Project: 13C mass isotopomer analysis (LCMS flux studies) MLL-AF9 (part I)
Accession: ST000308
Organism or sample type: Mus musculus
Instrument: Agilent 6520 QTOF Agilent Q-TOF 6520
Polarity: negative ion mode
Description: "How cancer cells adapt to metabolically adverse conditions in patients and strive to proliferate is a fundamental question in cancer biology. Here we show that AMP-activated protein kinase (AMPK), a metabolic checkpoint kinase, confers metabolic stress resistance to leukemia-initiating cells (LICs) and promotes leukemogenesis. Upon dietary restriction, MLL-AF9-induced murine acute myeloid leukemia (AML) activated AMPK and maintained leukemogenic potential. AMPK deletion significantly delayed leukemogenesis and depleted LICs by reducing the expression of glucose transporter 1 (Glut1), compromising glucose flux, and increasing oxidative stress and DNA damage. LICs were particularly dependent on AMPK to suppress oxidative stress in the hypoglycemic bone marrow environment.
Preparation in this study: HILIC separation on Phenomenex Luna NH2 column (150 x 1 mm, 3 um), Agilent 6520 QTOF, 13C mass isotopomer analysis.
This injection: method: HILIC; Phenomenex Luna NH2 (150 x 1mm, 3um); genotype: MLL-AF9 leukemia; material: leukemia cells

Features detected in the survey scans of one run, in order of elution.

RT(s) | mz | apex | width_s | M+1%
1796 | 798.549 | 2.2e3 | 169 | -
1797 | 265.146 | 2.3e3 | 90 | -
1798 | 849.634 | 2.0e3 | 9 | -
1798 | 519.258 | 1.8e3 | 9 | -
1798 | 804.569 | 1.4e3 | 72 | -
1798 | 677.517 | 1.3e3 | 29 | -
1798 | 1102.335 | 1.3e3 | 21 | -
1799 | 293.176 | 2.1e3 | 73 | -
1799 | 892.591 | 1.5e3 | 31 | -
1799 | 331.100 | 1.3e3 | 8 | -
1799 | 256.235 | 1.3e3 | 126 | -
1799 | 857.288 | 1.2e3 | 21 | -
1800 | 1043.245 | 1.3e3 | 45 | -
1802 | 824.574 | 1.5e3 | 19 | -
1803 | 345.086 | 2.9e3 | 57 | -
1804 | 577.496 | 2.6e3 | 42 | -
1804 | 631.495 | 2.0e3 | 27 | -
1804 | 752.530 | 1.3e3 | 14 | -
1804 | 765.537 | 1.2e3 | 55 | -
1805 | 466.171 | 1.9e3 | 25 | -
1805 | 227.201 | 1.4e3 | 149 | -
1806 | 997.015 | 1.6e3 | 259 | -
1807 | 593.258 | 1.6e3 | 43 | -
1807 | 726.519 | 1.6e3 | 10 | -
1807 | 751.533 | 1.4e3 | 46 | -
1809 | 441.258 | 3.2e3 | 23 | -
1809 | 466.124 | 2.5e3 | 25 | -
1809 | 1101.335 | 2.2e3 | 31 | 86
1809 | 176.044 | 1.4e3 | 229 | -
1809 | 347.089 | 1.2e3 | 24 | -
1810 | 681.565 | 1.5e3 | 9 | -
1810 | 850.619 | 1.3e3 | 11 | -
1810 | 516.157 | 1.2e3 | 7 | -
1811 | 950.219 | 1.2e3 | 57 | -
1812 | 1041.247 | 1.5e3 | 69 | -
1813 | 951.218 | 1.4e3 | 65 | 64
1815 | 441.253 | 3.1e3 | 5 | -
1815 | 1103.328 | 1.9e3 | 29 | 65
1815 | 257.922 | 1.2e3 | 20 | -
1817 | 467.127 | 1.5e3 | 8 | -
1817 | 771.563 | 1.3e3 | 11 | -
1818 | 274.049 | 1.7e3 | 12 | -
1819 | 752.520 | 1.6e3 | 34 | -
1820 | 949.218 | 1.7e3 | 57 | -
1821 | 345.087 | 3.4e3 | 29 | -
1821 | 726.510 | 1.5e3 | 26 | -
1821 | 573.439 | 1.2e3 | 38 | -
1823 | 331.100 | 1.4e3 | 22 | -
1823 | 1101.343 | 1.3e3 | 11 | -
1823 | 804.576 | 1.3e3 | 6 | -
1824 | 441.261 | 3.3e3 | 15 | -
1824 | 527.312 | 1.6e3 | 44 | -
1824 | 330.977 | 1.2e3 | 12 | -
1824 | 871.687 | 1.2e3 | 79 | -
1825 | 767.542 | 1.3e3 | 74 | -
1825 | 1103.216 | 1.2e3 | 27 | -
1826 | 892.252 | 3.4e3 | 74 | -
1826 | 330.085 | 1.4e3 | 6 | -
1826 | 854.511 | 1.3e3 | 48 | -
1827 | 119.034 | 3.8e3 | 281 | -
1827 | 681.556 | 1.6e3 | 22 | -
1828 | 751.455 | 1.5e3 | 6 | -
1828 | 271.152 | 1.5e3 | 5 | -
1828 | 281.247 | 1.2e3 | 45 | -
1829 | 339.199 | 1.6e3 | 56 | -
1830 | 903.304 | 2.8e3 | 51 | 75
1830 | 271.099 | 2.3e3 | 155 | -
1830 | 857.267 | 1.5e3 | 51 | -
1830 | 347.091 | 1.3e3 | 22 | -
1831 | 582.075 | 1.3e3 | 82 | -
1832 | 465.141 | 5.8e3 | 20 | -
1832 | 519.266 | 1.7e3 | 11 | -
1832 | 359.117 | 1.5e3 | 57 | -
1832 | 331.102 | 1.5e3 | 5 | -
1833 | 893.251 | 1.9e3 | 67 | -
1834 | 893.257 | 1.8e3 | 9 | -
1834 | 248.043 | 1.4e3 | 36 | -
1835 | 677.528 | 1.6e3 | 41 | -
1835 | 467.134 | 1.4e3 | 16 | -
1836 | 466.125 | 2.7e3 | 14 | -
1836 | 905.304 | 2.5e3 | 43 | 52
1837 | 824.580 | 2.7e3 | 126 | -
1837 | 561.319 | 2.1e3 | 80 | -
1837 | 466.171 | 1.8e3 | 7 | -
1837 | 271.155 | 1.6e3 | 18 | -
1837 | 751.456 | 1.5e3 | 10 | -
1838 | 573.433 | 1.2e3 | 8 | -
1841 | 850.607 | 2.3e3 | 59 | -
1842 | 171.137 | 1.9e3 | 38 | -
1843 | 289.059 | 2.4e3 | 56 | -
1843 | 328.033 | 1.3e3 | 48 | -
1844 | 849.606 | 4.4e3 | 71 | -
1844 | 293.176 | 1.4e3 | 13 | -
1844 | 312.907 | 1.3e3 | 39 | -
1845 | 444.237 | 1.6e3 | 31 | -
1845 | 852.510 | 1.4e3 | 15 | -
1845 | 459.018 | 1.2e3 | 33 | -
1846 | 393.278 | 1.8e3 | 193 | -
1846 | 329.092 | 1.7e3 | 25 | -
1847 | 683.571 | 1.6e3 | 12 | -
1847 | 423.088 | 1.5e3 | 12 | -
1849 | 864.603 | 1.4e3 | 15 | -
1850 | 129.091 | 1.6e3 | 70 | -
1850 | 121.029 | 1.5e3 | 120 | -
1850 | 878.539 | 1.4e3 | 39 | -
1852 | 347.087 | 1.6e3 | 19 | -
1853 | 465.122 | 5.8e3 | 11 | -
1853 | 359.116 | 1.6e3 | 33 | -
1853 | 697.478 | 1.5e3 | 30 | -
1853 | 687.593 | 1.4e3 | 7 | -
1853 | 197.807 | 1.4e3 | 58 | -
1854 | 726.519 | 1.8e3 | 19 | -
1854 | 764.573 | 1.6e3 | 11 | -
1855 | 467.135 | 1.3e3 | 10 | -
1855 | 852.524 | 1.3e3 | 20 | -
1855 | 575.117 | 1.2e3 | 201 | -
1856 | 465.166 | 4.4e3 | 11 | -
1857 | 702.513 | 3.0e3 | 159 | -
1857 | 293.175 | 1.4e3 | 78 | -
1858 | 271.152 | 1.3e3 | 14 | -
1861 | 572.479 | 1.7e3 | 111 | -
1861 | 329.095 | 1.7e3 | 5 | -
1861 | 542.469 | 1.4e3 | 79 | -
1862 | 677.529 | 1.9e3 | 21 | -
1863 | 345.088 | 3.1e3 | 27 | -
1863 | 573.441 | 1.4e3 | 35 | -
1863 | 769.545 | 1.3e3 | 12 | -
1864 | 467.142 | 1.2e3 | 7 | -
1865 | 1162.307 | 1.2e3 | 95 | -
1866 | 767.546 | 1.5e3 | 48 | -
1867 | 525.319 | 5.6e3 | 50 | -
1867 | 561.319 | 2.5e3 | 39 | 44
1867 | 586.506 | 1.7e3 | 81 | -
1867 | 650.474 | 1.3e3 | 19 | -
1867 | 328.030 | 1.3e3 | 9 | -
1868 | 265.146 | 1.6e3 | 54 | -
1868 | 528.316 | 1.3e3 | 24 | -
1869 | 815.566 | 2.1e3 | 82 | -
1869 | 756.472 | 1.4e3 | 40 | -
1869 | 467.133 | 1.2e3 | 10 | -
1870 | 703.512 | 1.9e3 | 124 | -
1870 | 312.910 | 1.4e3 | 11 | -
1870 | 1161.305 | 1.3e3 | 82 | -
1871 | 746.558 | 2.1e3 | 191 | -
1871 | 792.553 | 1.8e3 | 7 | -
1872 | 814.562 | 3.6e3 | 94 | -
1872 | 752.536 | 2.5e3 | 121 | -
1872 | 850.622 | 1.5e3 | 19 | -
1872 | 359.121 | 1.3e3 | 8 | -
1873 | 328.034 | 1.2e3 | 70 | -
1875 | 527.315 | 2.8e3 | 57 | -
1875 | 330.080 | 1.6e3 | 100 | -
1876 | 526.320 | 2.4e3 | 46 | -
1876 | 466.124 | 2.3e3 | 7 | -
1876 | 463.326 | 1.4e3 | 58 | -
1876 | 444.241 | 1.4e3 | 16 | -
1878 | 849.628 | 3.0e3 | 13 | -
1879 | 143.106 | 2.7e3 | 408 | -
1879 | 907.597 | 1.2e3 | 24 | -
1880 | 518.279 | 3.9e3 | 51 | -
1880 | 655.557 | 1.4e3 | 64 | -
1881 | 407.155 | 1.4e3 | 79 | -
1881 | 830.588 | 1.3e3 | 37 | -
1882 | 439.282 | 2.8e3 | 68 | -
1883 | 539.323 | 1.6e3 | 31 | -
1883 | 630.542 | 1.2e3 | 64 | -
1884 | 805.985 | 1.7e3 | 79 | -
1885 | 519.271 | 2.4e3 | 53 | -
1885 | 687.597 | 2.0e3 | 31 | -
1885 | 259.921 | 1.5e3 | 48 | -
1887 | 697.481 | 1.6e3 | 109 | -
1887 | 877.587 | 1.5e3 | 63 | -
1888 | 701.512 | 5.2e3 | 318 | -
1888 | 289.057 | 2.3e3 | 29 | -
1888 | 271.153 | 1.5e3 | 22 | -
1888 | 769.542 | 1.3e3 | 14 | -
1888 | 1163.303 | 1.3e3 | 79 | -
1889 | 764.572 | 2.1e3 | 111 | -
1889 | 644.437 | 1.4e3 | 87 | -
1889 | 907.591 | 1.3e3 | 66 | -
1890 | 599.443 | 4.5e3 | 108 | 47
1890 | 639.209 | 1.6e3 | 213 | -
1890 | 878.550 | 1.3e3 | 43 | -
1891 | 870.615 | 1.3e3 | 106 | -
1892 | 703.522 | 1.4e3 | 8 | -
1893 | 466.144 | 2.1e3 | 13 | -
1893 | 347.085 | 1.3e3 | 9 | -
1894 | 804.576 | 1.3e3 | 30 | -
1895 | 742.536 | 1.3e3 | 36 | -
1895 | 215.031 | 1.2e3 | 30 | -
1897 | 606.451 | 1.2e3 | 9 | -
1898 | 828.586 | 1.3e3 | 104 | -
1899 | 880.525 | 1.2e3 | 90 | -
1901 | 208.933 | 1.4e3 | 50 | -
1901 | 650.472 | 1.3e3 | 50 | -
1902 | 519.268 | 1.7e3 | 24 | -
1902 | 332.914 | 1.5e3 | 69 | -
1902 | 593.131 | 1.4e3 | 40 | -
1902 | 765.578 | 1.2e3 | 61 | -
1903 | 657.554 | 2.5e3 | 91 | -
